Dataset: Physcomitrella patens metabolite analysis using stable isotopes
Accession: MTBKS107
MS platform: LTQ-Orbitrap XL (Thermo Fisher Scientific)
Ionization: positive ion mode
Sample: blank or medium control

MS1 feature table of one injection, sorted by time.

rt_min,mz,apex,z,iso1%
37.06,390.111,3.6e3,-,-
37.06,380.264,3.3e3,-,-
37.06,169.086,3.1e3,-,-
37.06,532.312,3.1e3,-,-
37.06,342.228,2.9e3,-,-
37.06,185.023,2.7e3,-,-
37.10,253.086,3.2e4,1,17
37.10,410.711,1.3e4,-,-
37.10,805.458,6.0e3,-,-
37.10,123.080,5.2e3,-,-
37.10,199.169,4.2e3,-,-
37.10,171.034,3.5e3,-,-
37.14,403.228,1.8e4,2,41
37.14,767.476,1.3e4,-,-
37.14,767.533,1.1e4,-,-
37.14,767.461,8.6e3,-,-
37.14,867.427,8.4e3,-,-
37.14,253.180,4.0e3,-,-
37.14,478.265,2.7e3,-,-
37.18,392.301,1.2e4,-,-
37.18,436.309,8.5e3,-,-
37.18,181.122,3.8e3,-,-
37.18,299.204,3.6e3,-,-
37.18,300.217,3.5e3,-,-
37.18,188.647,3.2e3,-,-
37.18,390.340,2.9e3,-,-
37.22,381.311,1.5e4,-,-
37.22,360.202,3.1e3,-,-
37.22,580.332,2.8e3,-,-
37.27,253.216,4.5e3,-,-
37.27,283.190,4.1e3,-,-
37.27,592.369,3.7e3,-,-
37.27,707.465,3.3e3,-,-
37.31,404.228,3.8e3,-,-
37.31,251.212,3.7e3,-,-
37.31,502.301,3.2e3,-,-
37.31,102.128,2.7e3,-,-
37.36,186.981,3.3e3,-,-
37.40,311.222,9.8e3,-,-
37.40,223.118,6.1e3,-,-
37.40,346.295,5.8e3,-,-
37.40,246.134,5.5e3,-,-
37.40,408.314,3.9e3,-,-
37.40,466.265,3.6e3,-,-
37.40,180.990,3.5e3,-,-
37.40,342.264,3.4e3,-,-
37.40,271.154,3.4e3,-,-
37.40,304.248,3.3e3,-,-
37.40,284.267,3.2e3,-,-
37.40,139.988,3.1e3,-,-
37.40,110.008,3.0e3,-,-
37.40,236.939,3.0e3,-,-
37.40,377.272,2.8e3,-,-
37.45,361.277,1.6e4,-,-
37.45,205.107,1.4e4,-,-
37.45,332.280,7.9e3,-,-
37.45,197.660,4.2e3,-,-
37.45,518.332,3.2e3,-,-
37.45,340.238,2.9e3,-,-
37.50,452.285,6.3e3,-,-
37.50,293.211,6.1e3,-,-
37.50,197.154,3.4e3,-,-
37.50,171.101,3.3e3,-,-
37.50,226.657,3.3e3,-,-
37.50,179.064,3.1e3,-,-
37.50,594.385,2.8e3,-,-
37.54,304.300,9.6e3,-,-
37.54,110.522,5.8e3,-,-
37.54,861.549,2.9e3,-,-
37.54,761.497,2.7e3,-,-
37.59,420.259,8.7e3,-,-
37.59,418.244,5.2e3,-,-
37.59,358.259,4.4e3,-,-
37.59,285.170,3.5e3,-,-
37.59,169.086,3.5e3,-,-
37.59,374.244,3.4e3,-,-
37.59,464.322,3.1e3,-,-
37.59,424.291,2.9e3,-,-
37.59,562.322,2.7e3,-,-
37.59,606.385,2.7e3,-,-
37.63,378.285,9.3e3,-,-
37.63,466.301,7.4e3,-,-
37.63,422.293,5.7e3,-,-
37.63,422.238,3.6e3,-,-
37.63,464.358,3.4e3,-,-
37.63,313.201,3.3e3,-,-
37.63,229.143,3.0e3,-,-
37.63,241.143,2.9e3,-,-
37.63,276.181,2.8e3,-,-
37.63,406.316,2.8e3,-,-
37.63,157.086,2.8e3,-,-
37.63,366.212,2.7e3,-,-
37.68,446.275,5.5e3,-,-
37.68,303.884,4.4e3,-,-
37.72,111.522,3.7e3,-,-
37.72,109.522,3.0e3,-,-
37.72,172.977,2.7e3,-,-
37.77,172.170,2.4e4,-,-
37.77,364.296,3.8e3,-,-
37.77,562.359,3.5e3,-,-
37.77,435.287,3.1e3,-,-
37.81,518.325,7.5e3,-,-
37.81,317.090,2.8e3,-,-
37.86,381.311,1.6e4,-,-
37.86,257.193,1.4e4,-,-
37.86,520.348,4.3e3,-,-
37.86,546.327,3.6e3,-,-
37.86,227.128,3.3e3,-,-
37.86,274.201,2.9e3,-,-
37.95,292.175,3.2e3,-,-
38.08,363.293,1.9e4,-,-
38.08,286.310,1.2e4,-,-
38.08,258.206,3.0e3,-,-
38.12,311.185,5.3e3,-,-
38.12,197.659,3.3e3,-,-
38.16,346.332,1.2e4,-,-
38.16,242.211,6.9e3,-,-
38.16,343.258,3.3e3,-,-
38.16,576.374,3.2e3,-,-
38.16,265.253,2.8e3,-,-
38.16,630.191,2.8e3,-,-
38.21,295.227,1.9e4,-,-
38.21,504.317,5.0e3,-,-
38.21,502.301,3.3e3,-,-
38.21,745.501,3.2e3,-,-
38.21,590.353,3.1e3,-,-
38.25,536.343,6.9e3,-,-
38.25,304.248,2.9e3,-,-
38.29,420.296,3.9e3,-,-
38.29,197.662,3.7e3,-,-
38.29,205.642,3.6e3,-,-
38.29,412.309,3.2e3,-,-
38.29,530.284,2.9e3,-,-
38.29,149.956,2.8e3,-,-
38.29,473.244,2.7e3,-,-
38.34,112.018,1.6e4,-,-
38.34,422.275,6.3e3,-,-
38.34,416.264,4.6e3,-,-
38.34,386.254,3.5e3,-,-
38.34,608.364,3.4e3,-,-
38.34,474.270,2.9e3,-,-
38.34,380.264,2.9e3,-,-
38.34,274.201,2.8e3,-,-
38.38,696.416,5.9e3,-,-
38.38,329.268,3.1e3,-,-
38.42,472.250,1.5e4,-,-
38.42,372.238,3.7e3,-,-
38.47,508.312,6.1e3,-,-
38.47,374.272,4.1e3,-,-
38.47,265.216,3.3e3,-,-
38.47,271.227,3.3e3,-,-
38.47,334.186,2.7e3,-,-
38.51,432.259,6.1e3,-,-
38.55,264.217,2.5e4,1,13
38.55,247.190,1.8e4,-,-
38.55,464.286,8.5e3,-,-
38.55,285.206,5.0e3,-,-
38.55,265.104,4.1e3,-,-
38.55,761.496,3.5e3,-,-
38.55,622.380,3.2e3,-,-
38.55,292.248,3.1e3,-,-
38.55,372.101,3.1e3,-,-
38.55,754.523,3.0e3,-,-
38.60,462.306,6.4e3,-,-
38.60,418.280,6.3e3,-,-
38.60,344.279,6.2e3,-,-
38.60,606.385,4.9e3,-,-
38.60,410.275,4.6e3,-,-
38.60,402.285,3.6e3,-,-
38.60,477.187,3.4e3,-,-
38.60,379.288,2.9e3,-,-
38.60,276.181,2.8e3,-,-
38.60,345.246,2.7e3,-,-
38.60,386.272,2.7e3,-,-
38.60,378.303,2.7e3,-,-
38.64,330.264,6.9e3,-,-
38.64,492.317,6.2e3,-,-
38.64,520.312,5.3e3,-,-
38.64,390.212,2.9e3,-,-
38.64,283.190,2.7e3,-,-
38.64,708.511,2.7e3,-,-
38.68,550.322,4.0e3,-,-
38.68,109.522,3.3e3,-,-
38.68,578.844,3.1e3,-,-
38.68,122.096,3.0e3,-,-
38.68,594.349,3.0e3,-,-
38.68,434.238,2.9e3,-,-
38.73,344.316,2.2e4,1,16
38.73,489.257,1.3e4,-,-
38.73,402.303,7.1e3,-,-
38.73,358.332,5.0e3,-,-
38.73,506.296,4.7e3,-,-
38.73,197.662,4.4e3,-,-
38.73,299.204,3.6e3,-,-
38.73,187.959,3.3e3,-,-
38.73,494.812,3.2e3,-,-
38.73,568.333,2.8e3,-,-
38.77,345.227,2.9e3,-,-
38.81,223.097,2.6e4,-,-
38.81,177.055,1.5e4,-,-
38.81,885.368,4.4e3,-,-
38.81,446.311,4.2e3,-,-
38.81,149.023,4.2e3,-,-
38.86,512.273,8.2e3,-,-
38.86,269.175,4.0e3,-,-
38.86,128.951,3.7e3,-,-
38.86,508.348,3.3e3,-,-
38.86,329.232,3.3e3,-,-
38.86,502.301,3.0e3,-,-
38.86,188.628,2.9e3,-,-
38.86,102.128,2.7e3,-,-
38.90,127.506,6.0e3,-,-
38.90,139.988,3.7e3,-,-
38.90,478.265,3.3e3,-,-
38.94,331.002,6.9e3,-,-
38.94,372.066,4.1e3,-,-
38.94,374.063,3.2e3,-,-
38.98,327.008,2.1e4,-,-
38.98,329.005,2.1e4,-,-
38.98,408.329,4.6e3,-,-
38.98,100.510,3.7e3,-,-
38.98,622.380,2.8e3,-,-
39.03,235.169,5.3e3,-,-
39.03,552.338,4.9e3,-,-
39.03,532.312,2.9e3,-,-
39.07,288.253,2.8e3,-,-
39.07,504.353,2.7e3,-,-
39.11,438.270,6.7e3,-,-
39.11,638.375,3.0e3,-,-
39.11,157.086,3.0e3,-,-
39.11,620.364,2.9e3,-,-
39.16,402.358,7.0e3,-,-
39.16,334.186,3.2e3,-,-
39.16,326.259,3.0e3,-,-
39.20,181.122,3.0e3,-,-
39.20,361.258,2.8e3,-,-
39.24,407.338,3.7e3,-,-
39.24,484.312,2.8e3,-,-
39.29,512.307,3.0e3,-,-
39.33,476.285,5.5e3,-,-
39.37,272.222,5.7e3,-,-
39.37,111.522,3.0e3,-,-
39.42,255.196,1.3e4,-,-
39.42,478.301,8.3e3,-,-
39.42,490.301,5.1e3,-,-
39.42,596.364,4.0e3,-,-
39.42,397.238,3.9e3,-,-
39.42,342.264,3.5e3,-,-
39.42,881.280,3.4e3,-,-
39.42,265.253,2.8e3,-,-
39.42,444.300,2.8e3,-,-
39.46,421.317,3.1e4,1,19
39.46,376.260,3.0e4,1,21
39.46,463.328,1.7e4,1,24
39.46,477.344,1.6e4,1,26
39.46,407.302,1.3e4,-,-
39.46,300.253,7.3e3,-,-
39.46,356.280,5.7e3,-,-
39.46,388.288,5.6e3,-,-
39.46,197.664,4.8e3,-,-
39.46,328.285,4.6e3,-,-
39.46,449.349,4.6e3,-,-
39.46,280.129,4.2e3,-,-
39.46,286.238,3.8e3,-,-
39.46,172.977,3.8e3,-,-
39.46,110.522,3.7e3,-,-
39.46,387.238,3.4e3,-,-
39.46,371.225,3.3e3,-,-
39.46,341.196,3.3e3,-,-
39.46,446.330,3.1e3,-,-
39.46,362.280,3.1e3,-,-
39.46,620.364,2.9e3,-,-
39.46,188.625,2.9e3,-,-
39.46,518.296,2.8e3,-,-
39.46,374.244,2.7e3,-,-
39.46,227.201,2.7e3,-,-
39.50,374.290,1.4e4,-,-
39.50,390.340,3.3e3,-,-
39.50,576.338,2.8e3,-,-
39.59,197.117,3.0e3,-,-
39.63,360.311,8.6e3,-,-
39.63,135.117,7.3e3,-,-
39.63,332.120,3.8e3,-,-
39.63,295.190,3.6e3,-,-
39.63,388.306,2.8e3,-,-
39.63,375.293,2.8e3,-,-
39.67,550.359,3.9e3,-,-
39.67,595.360,3.1e3,-,-
39.67,510.291,2.9e3,-,-
39.72,377.291,9.9e3,-,-
39.72,432.296,7.1e3,-,-
39.72,460.291,5.4e3,-,-
39.72,100.510,4.5e3,-,-
39.72,752.507,4.0e3,-,-
39.72,518.333,3.8e3,-,-
39.72,576.374,3.3e3,-,-
39.72,271.154,3.1e3,-,-
39.72,504.353,3.1e3,-,-
39.72,390.212,2.7e3,-,-
39.76,462.270,4.5e3,-,-
39.76,296.230,4.1e3,-,-
39.76,197.665,3.9e3,-,-
39.76,568.191,3.5e3,-,-
39.76,439.353,3.4e3,-,-
39.76,157.086,2.9e3,-,-
39.76,404.301,2.7e3,-,-
39.81,209.190,2.3e4,-,-
39.81,191.179,1.4e4,-,-
39.81,153.127,9.5e3,-,-
39.81,250.217,8.6e3,-,-
39.81,564.338,4.2e3,-,-
39.81,736.482,3.0e3,-,-
39.85,297.242,2.0e4,-,-
39.85,327.217,4.8e3,-,-
39.85,472.327,3.1e3,-,-
39.85,622.380,2.9e3,-,-
39.90,343.248,5.0e3,-,-
39.90,480.317,4.7e3,-,-
39.90,474.306,4.4e3,-,-
39.90,350.290,3.3e3,-,-
39.90,580.333,3.1e3,-,-
39.90,358.223,2.9e3,-,-
39.90,402.321,2.8e3,-,-
39.90,200.972,2.7e3,-,-
39.94,360.265,1.3e4,-,-
39.94,434.275,8.4e3,-,-
39.94,406.244,7.9e3,-,-
39.94,450.270,7.2e3,-,-
39.94,430.316,5.1e3,-,-
39.94,488.322,4.5e3,-,-
39.94,422.330,4.4e3,-,-
39.94,366.249,4.2e3,-,-
39.94,629.195,3.6e3,-,-
39.94,506.392,3.6e3,-,-
39.94,546.364,3.2e3,-,-
39.94,188.634,3.2e3,-,-
39.94,604.369,3.2e3,-,-
39.94,188.631,3.1e3,-,-
39.94,188.635,2.9e3,-,-
39.94,440.285,2.8e3,-,-
39.94,546.327,2.8e3,-,-
39.94,448.327,2.8e3,-,-
39.94,188.639,2.8e3,-,-
39.99,372.347,1.6e4,-,-
39.99,620.400,4.1e3,-,-
39.99,199.169,3.7e3,-,-
39.99,172.977,3.1e3,-,-
39.99,594.385,3.0e3,-,-
39.99,474.270,2.7e3,-,-
39.99,536.307,2.7e3,-,-
40.03,448.254,4.5e3,-,-
40.03,408.314,4.3e3,-,-
40.03,460.327,3.4e3,-,-
40.08,480.280,4.9e3,-,-
40.08,566.353,4.4e3,-,-
40.08,466.265,3.5e3,-,-
40.12,448.291,8.0e3,-,-
40.12,368.228,5.4e3,-,-
40.12,430.280,4.6e3,-,-
40.12,197.662,4.3e3,-,-
40.12,548.343,4.0e3,-,-
40.12,878.575,3.6e3,-,-
40.12,608.364,3.5e3,-,-
40.12,518.296,3.0e3,-,-
40.12,478.338,2.8e3,-,-
40.12,354.212,2.7e3,-,-
40.17,394.298,1.0e4,-,-
40.17,298.246,4.6e3,-,-
40.17,252.217,3.6e3,-,-
40.17,741.470,3.3e3,-,-
40.17,510.291,3.0e3,-,-
40.21,279.232,9.6e3,-,-
40.21,469.251,5.2e3,-,-
40.21,538.322,4.3e3,-,-
40.21,416.301,3.6e3,-,-
40.26,343.258,3.0e3,-,-
40.30,284.331,3.5e4,1,16
40.30,303.884,7.2e3,-,-
40.30,406.138,3.7e3,-,-
40.30,362.280,2.8e3,-,-
40.35,271.209,1.4e4,-,-
40.35,182.962,3.3e3,-,-
40.35,434.239,3.3e3,-,-
40.35,718.473,3.0e3,-,-
40.35,576.338,2.9e3,-,-
40.40,332.331,1.0e4,-,-
40.40,520.340,7.6e3,-,-
40.40,564.338,3.6e3,-,-
40.40,326.259,3.1e3,-,-
40.44,406.335,2.2e4,-,-
40.44,590.390,7.0e3,-,-
40.44,426.270,5.7e3,-,-
40.44,619.396,4.1e3,-,-
40.44,524.343,4.1e3,-,-
40.44,452.249,2.9e3,-,-
40.44,578.389,2.9e3,-,-
40.44,500.307,2.8e3,-,-
40.49,392.319,1.7e4,1,18
40.49,378.776,2.8e3,-,-
40.53,881.582,2.1e4,1,44
